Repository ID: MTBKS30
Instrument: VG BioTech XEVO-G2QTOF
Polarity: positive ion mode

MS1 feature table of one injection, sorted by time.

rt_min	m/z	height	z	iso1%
5.99	405.277	8.7e2	-	-
5.99	158.960	6.2e2	-	-
6.00	459.309	1.5e3	-	-
6.00	469.247	7.0e2	-	-
6.00	439.283	1.3e3	1	30
6.01	1004.538	5.9e2	-	-
6.02	1088.497	8.6e2	-	-
6.02	1043.452	7.0e2	-	-
6.02	451.241	6.1e2	-	-
6.03	989.517	8.4e2	1	39
6.03	1009.526	8.2e2	1	29
6.03	255.135	8.1e2	-	-
6.03	1044.476	1.4e3	-	-
6.03	549.325	1.1e3	-	-
6.03	255.138	8.4e2	-	-
6.03	531.223	7.9e2	-	-
6.03	546.306	6.7e2	-	-
6.03	971.498	6.1e2	-	-
6.03	522.228	6.0e2	1	53
6.03	291.604	8.8e2	-	-
6.03	521.293	8.4e2	-	-
6.03	1045.475	6.7e2	-	-
6.03	488.262	5.8e2	-	-
6.04	987.508	2.0e3	1	56
6.04	1087.493	1.4e3	-	-
6.04	450.235	2.1e3	-	-
6.04	431.221	1.4e3	1	38
6.04	782.355	1.0e3	2	69
6.04	1044.492	1.4e3	1	51
6.04	1050.587	5.7e2	-	-
6.04	312.121	6.0e2	-	-
6.05	263.142	1.0e3	1	24
6.05	970.494	1.1e3	-	-
6.05	1009.556	6.3e2	-	-
6.05	451.247	6.0e2	-	-
6.05	171.086	5.9e2	-	-
6.05	135.118	5.6e2	-	-
6.06	193.122	1.9e3	1	16
6.06	107.086	5.8e2	-	-
6.06	987.516	6.9e2	1	74
6.06	1087.484	7.4e2	-	-
6.06	155.069	6.8e2	-	-
6.06	135.116	6.7e2	-	-
6.07	133.101	8.9e2	-	-
6.07	151.111	9.5e2	-	-
6.07	300.162	8.3e2	-	-
6.07	558.289	1.4e3	-	-
6.08	549.322	5.9e2	-	-
6.08	451.243	5.6e2	-	-
6.08	1043.464	1.0e3	-	-
6.08	283.170	5.5e2	-	-
6.08	487.268	8.6e2	-	-
6.09	441.295	7.6e2	-	-
6.09	559.290	5.5e2	-	-
6.09	441.308	5.6e2	-	-
6.10	501.249	6.1e2	-	-
6.10	486.267	7.6e2	-	-
6.10	453.265	6.0e2	-	-
6.11	449.237	6.6e2	-	-
6.11	548.317	6.2e2	-	-
6.12	158.002	5.8e2	-	-
6.12	989.508	5.5e2	1	38
6.12	112.017	5.7e2	-	-
6.13	467.226	9.1e2	-	-
6.13	532.335	5.6e2	-	-
6.13	158.963	7.0e2	-	-
6.14	201.163	1.2e3	-	-
6.14	504.296	9.5e2	1	23
6.14	989.523	7.5e2	1	58
6.14	433.239	7.4e2	-	-
6.14	281.155	6.4e2	-	-
6.14	990.524	5.4e2	-	-
6.14	265.158	7.3e2	-	-
6.15	973.523	1.0e3	-	-
6.15	284.172	9.3e2	-	-
6.15	532.325	1.3e3	-	-
6.16	309.182	7.6e2	-	-
6.16	452.255	8.9e2	-	-
6.16	267.174	9.3e2	-	-
6.16	504.295	6.2e2	1	34
6.16	467.243	1.5e3	-	-
6.16	433.231	8.8e2	1	33
6.16	431.221	7.9e2	-	-
6.16	397.121	7.6e2	-	-
6.17	449.230	1.3e3	-	-
6.17	309.186	7.6e2	-	-
6.17	1053.487	5.7e2	-	-
6.17	569.233	1.4e3	-	-
6.17	505.226	8.7e2	-	-
6.17	426.307	6.0e2	-	-
6.17	203.179	2.0e3	-	-
6.17	689.349	8.3e2	-	-
6.18	441.291	5.8e2	-	-
6.18	569.239	1.4e3	1	27
6.18	452.249	8.1e2	-	-
6.18	505.219	7.3e2	-	-
6.18	687.332	7.0e2	1	50
6.18	487.267	7.1e2	-	-
6.18	532.319	5.5e2	-	-
6.19	171.101	1.9e3	-	-
6.19	689.348	9.9e2	-	-
6.19	299.165	5.7e2	-	-
6.19	407.294	2.0e3	1	30
6.19	397.131	1.9e3	-	-
6.19	687.323	8.1e2	-	-
6.19	426.311	7.0e2	-	-
6.19	441.299	6.8e2	-	-
6.19	486.251	5.9e2	-	-
6.20	226.179	7.5e2	-	-
6.20	301.216	2.0e3	-	-
6.20	423.289	1.4e3	-	-
6.20	437.268	8.1e2	-	-
6.21	549.271	5.5e2	-	-
6.21	517.225	1.0e3	-	-
6.21	1055.489	6.9e2	-	-
6.22	535.236	1.5e3	1	28
6.22	203.181	6.1e2	-	-
6.22	1055.505	1.2e3	1	56
6.22	451.247	9.0e2	-	-
6.22	467.251	5.8e2	-	-
6.22	449.232	1.5e3	1	32
6.23	517.229	7.5e2	1	39
6.23	437.264	6.8e2	1	30
6.23	1055.491	1.1e3	-	-
6.23	437.270	8.5e2	-	-
6.23	469.259	8.3e2	-	-
6.23	1138.481	1.8e3	-	-
6.23	1058.508	1.1e3	-	-
6.23	367.157	5.8e2	-	-
6.23	265.160	5.8e2	-	-
6.24	1071.498	1.7e3	1	71
6.24	1039.502	8.6e2	-	-
6.24	1041.519	8.3e2	-	-
6.24	515.207	5.5e2	-	-
6.24	435.253	2.0e3	1	30
6.24	472.277	1.2e3	-	-
6.24	453.263	1.2e3	-	-
6.26	267.173	9.0e2	-	-
6.26	533.221	8.5e2	-	-
6.26	1073.496	5.8e2	-	-
6.26	1139.486	8.2e2	-	-
6.26	425.267	6.6e2	-	-
6.27	231.049	5.5e2	-	-
6.27	1037.476	5.4e2	-	-
6.27	451.224	6.7e2	-	-
6.27	467.239	5.9e2	-	-
6.28	269.226	6.8e2	-	-
6.28	1057.504	6.8e2	-	-
6.29	708.378	8.4e2	-	-
6.29	471.263	9.2e2	-	-
6.29	469.254	9.1e2	1	35
6.29	423.288	6.8e2	-	-
6.29	261.222	5.7e2	-	-
6.30	505.193	8.0e2	-	-
6.30	567.221	7.9e2	-	-
6.31	505.186	6.8e2	-	-
6.31	551.225	1.1e3	-	-
6.31	600.290	1.2e3	1	37
6.32	467.237	5.4e2	-	-
6.32	471.272	1.1e3	-	-
6.32	158.961	7.3e2	-	-
6.32	549.214	1.2e3	-	-
6.32	451.244	8.5e2	-	-
6.32	363.123	5.5e2	-	-
6.33	423.286	9.3e2	-	-
6.33	567.222	5.9e2	1	30
6.34	425.267	6.5e2	-	-
6.34	454.271	8.1e2	-	-
6.34	441.298	5.4e2	-	-
6.35	977.584	1.6e3	-	-
6.35	471.273	2.0e3	1	28
6.36	534.344	1.2e3	-	-
6.36	506.309	1.0e3	-	-
6.37	551.232	7.8e2	-	-
6.37	158.002	5.7e2	-	-
6.37	286.189	7.8e2	-	-
6.37	469.265	7.6e2	-	-
6.37	527.236	6.9e2	-	-
6.37	978.578	6.6e2	-	-
6.37	268.176	6.6e2	-	-
6.37	425.302	6.5e2	-	-
6.37	203.179	1.4e3	1	21
6.38	506.312	6.1e2	-	-
6.38	648.334	7.7e2	-	-
6.38	487.275	5.5e2	-	-
6.39	1013.499	5.9e2	-	-
6.39	284.171	5.7e2	-	-
6.40	434.241	1.3e3	-	-
6.40	975.547	1.1e3	-	-
6.40	937.522	6.5e2	-	-
6.40	265.158	1.3e3	1	24
6.40	974.518	7.1e2	-	-
6.40	974.535	1.2e3	-	-
6.40	323.200	9.7e2	-	-
6.40	269.189	1.4e3	-	-
6.40	470.262	1.4e3	1	35
6.40	955.522	1.1e3	1	48
6.40	990.557	9.9e2	-	-
6.40	937.505	8.3e2	1	81
6.40	974.557	7.4e2	-	-
6.41	532.327	1.6e3	-	-
6.41	516.220	6.7e2	-	-
6.41	415.226	1.8e3	1	31
6.41	525.225	1.2e3	-	-
6.41	1012.491	5.4e2	-	-
6.42	991.556	6.2e2	-	-
6.42	614.301	6.1e2	-	-
6.42	974.524	7.8e2	-	-
6.42	516.211	1.1e3	-	-
6.42	269.194	9.7e2	-	-
6.42	158.002	6.2e2	-	-
6.42	284.169	6.3e2	1	32
6.43	323.205	6.0e2	-	-
6.43	432.226	5.7e2	-	-
6.44	149.132	7.7e2	-	-
6.44	284.174	5.9e2	-	-
6.44	625.253	5.9e2	1	48
6.44	471.267	6.9e2	-	-
6.44	435.254	8.5e2	1	44
6.44	471.274	7.0e2	-	-
6.45	423.288	1.3e3	-	-
6.45	158.001	5.4e2	-	-
6.45	435.249	8.9e2	-	-
6.45	393.317	8.0e2	-	-
6.45	625.262	6.7e2	-	-
6.45	525.220	6.5e2	-	-
6.45	405.278	9.4e2	-	-
6.45	255.208	7.2e2	-	-
6.45	837.426	6.9e2	1	64
6.46	433.228	9.9e2	-	-
6.46	532.338	5.8e2	-	-
6.46	625.253	7.8e2	1	29
6.46	433.246	5.4e2	-	-
6.46	255.212	8.3e2	-	-
6.46	441.299	9.4e2	-	-
6.47	393.312	5.5e2	-	-
6.47	453.272	5.5e2	1	47
6.48	709.394	7.7e2	-	-
6.48	439.283	1.5e3	-	-
6.48	709.377	9.7e2	1	38
6.48	453.254	7.2e2	-	-
6.49	203.178	5.6e2	-	-
6.50	691.373	8.1e2	-	-
6.50	158.961	7.0e2	-	-
6.50	443.315	6.4e2	-	-
6.50	437.264	7.6e2	1	13
6.50	112.017	7.5e2	-	-
6.50	455.267	5.8e2	-	-
6.51	1016.516	9.6e2	-	-
6.51	425.304	1.7e3	1	40
6.51	312.205	6.5e2	-	-
6.51	999.535	5.7e2	-	-
6.51	294.193	1.7e3	-	-
6.51	158.002	5.9e2	-	-
6.52	455.280	9.0e2	-	-
6.52	171.102	8.1e2	-	-
6.52	469.257	1.5e3	1	35
6.52	437.264	1.1e3	-	-
6.52	418.245	8.2e2	1	18
6.52	977.578	6.6e2	-	-
6.52	691.357	5.6e2	-	-
6.52	527.241	1.6e3	-	-
6.52	534.341	1.1e3	-	-
6.52	994.588	1.2e3	-	-
6.52	978.559	7.9e2	1	34
6.52	517.243	5.4e2	2	80
6.53	171.100	1.2e3	-	-
6.53	284.612	1.0e3	2	36
6.53	1015.512	2.1e3	-	-
6.53	472.277	1.9e3	-	-
6.53	143.070	1.5e3	1	9
6.53	263.141	5.7e2	-	-
6.53	977.554	1.0e3	-	-
6.53	995.593	6.4e2	1	54
6.53	999.555	7.1e2	-	-
6.54	959.545	1.1e3	1	51
6.54	943.548	1.0e3	-	-
6.54	1016.532	8.4e2	1	53
6.54	312.202	7.3e2	1	28
6.54	425.308	7.1e2	-	-
6.54	994.571	5.6e2	-	-
6.54	959.555	1.1e3	1	57
6.54	977.566	9.0e2	-	-
6.54	923.552	6.4e2	1	51
6.54	284.176	6.1e2	-	-
6.54	923.530	9.5e2	1	68
6.54	284.171	8.3e2	-	-
6.54	266.163	6.9e2	-	-
6.54	171.101	8.3e2	-	-
6.55	1015.507	8.7e2	-	-
6.55	455.273	9.2e2	-	-
6.55	312.207	5.7e2	-	-
6.55	284.615	5.6e2	-	-
6.55	509.236	6.4e2	-	-
6.57	472.272	8.2e2	-	-
6.57	488.298	1.1e3	-	-
6.57	516.332	6.9e2	-	-
6.57	527.235	6.4e2	-	-
6.57	509.227	6.2e2	-	-
6.57	509.239	6.3e2	-	-
6.57	111.020	1.6e3	-	-
6.58	451.251	7.3e2	-	-
6.58	449.230	6.0e2	1	38
6.60	415.226	8.7e2	1	18
6.62	454.259	6.7e2	-	-
6.62	365.140	7.0e2	1	23
6.63	471.273	7.5e2	-	-
6.63	487.287	5.7e2	-	-
6.63	533.219	5.8e2	-	-
6.63	268.179	5.7e2	-	-
6.64	259.205	1.5e3	-	-
6.64	507.220	9.0e2	-	-
6.64	311.199	5.5e2	1	20
6.64	514.316	1.1e3	-	-
6.64	533.223	1.0e3	-	-
6.65	471.270	8.3e2	-	-
6.65	507.213	7.8e2	-	-
6.65	487.282	6.3e2	-	-
6.65	293.190	1.2e3	-	-
6.65	486.282	1.6e3	-	-
6.65	241.192	5.9e2	-	-
6.66	285.185	8.8e2	-	-
6.66	954.535	6.2e2	-	-
6.66	436.256	5.8e2	-	-
6.66	284.173	9.5e2	-	-
6.66	533.218	9.1e2	1	42
6.66	454.266	7.8e2	-	-
6.67	551.231	1.3e3	1	37
6.67	533.225	7.7e2	-	-
6.67	609.264	1.5e3	-	-
6.67	293.192	6.2e2	-	-
6.67	147.117	5.5e2	-	-
6.68	121.100	7.2e2	-	-
6.68	470.263	6.4e2	-	-
6.68	609.271	1.3e3	-	-
6.68	235.205	8.0e2	-	-
6.68	287.236	1.4e3	1	20
6.68	551.226	7.1e2	-	-
6.69	161.131	6.3e2	-	-
6.69	504.294	1.5e3	-	-
6.69	269.225	1.1e3	-	-
6.70	795.434	6.5e2	-	-
6.70	453.267	1.2e3	-	-
6.70	777.825	8.0e2	-	-
6.70	488.271	7.3e2	-	-
6.70	403.145	5.4e2	-	-
6.70	532.326	1.2e3	-	-
6.70	692.373	8.9e2	-	-
6.70	251.176	5.7e2	-	-
6.71	483.310	1.3e3	-	-
6.71	789.330	7.2e2	-	-
6.71	442.303	1.3e3	-	-
6.71	768.408	1.2e3	1	21
6.71	387.269	1.1e3	-	-
6.71	231.051	7.6e2	-	-
6.71	387.265	1.1e3	-	-
6.71	768.401	1.0e3	1	25
6.71	501.323	7.7e2	-	-
6.71	671.343	2.0e3	1	47
6.72	776.836	7.9e2	-	-
6.72	752.386	1.4e3	-	-
6.72	833.442	9.5e2	-	-
6.72	819.428	6.9e2	1	38
6.72	777.334	1.5e3	2	79
6.72	795.439	1.2e3	-	-
6.72	1235.635	6.9e2	-	-
6.72	752.359	6.0e2	-	-
6.72	997.431	5.9e2	-	-
6.72	795.424	7.3e2	1	44
6.72	426.300	6.3e2	-	-
6.73	692.364	9.1e2	-	-
6.73	487.276	1.3e3	-	-
6.73	810.424	6.1e2	-	-
6.73	778.334	1.1e3	1	32
6.73	789.339	7.4e2	-	-
6.73	125.095	6.4e2	-	-
6.73	776.333	7.0e2	2	86
6.74	777.830	1.0e3	1	59
6.74	810.437	6.0e2	-	-
6.75	267.172	5.7e2	-	-
6.75	788.319	7.9e2	-	-
6.75	485.259	6.7e2	-	-
6.78	105.018	2.1e3	-	-
6.78	1029.420	9.7e2	-	-
6.78	543.171	6.1e2	-	-
6.78	97.029	6.6e2	-	-
6.78	471.272	5.6e2	-	-
6.78	291.089	5.5e2	-	-
6.79	147.116	1.1e3	-	-
6.79	1027.458	7.9e2	1	51
6.79	1007.546	7.6e2	-	-
6.79	479.101	7.5e2	-	-
6.79	85.029	6.9e2	-	-
6.79	133.103	5.9e2	-	-
6.79	81.070	5.4e2	-	-
6.79	485.252	1.8e3	-	-
6.79	435.255	1.0e3	-	-
6.79	213.041	8.3e2	-	-
6.79	123.117	8.0e2	-	-
6.79	487.258	7.9e2	-	-
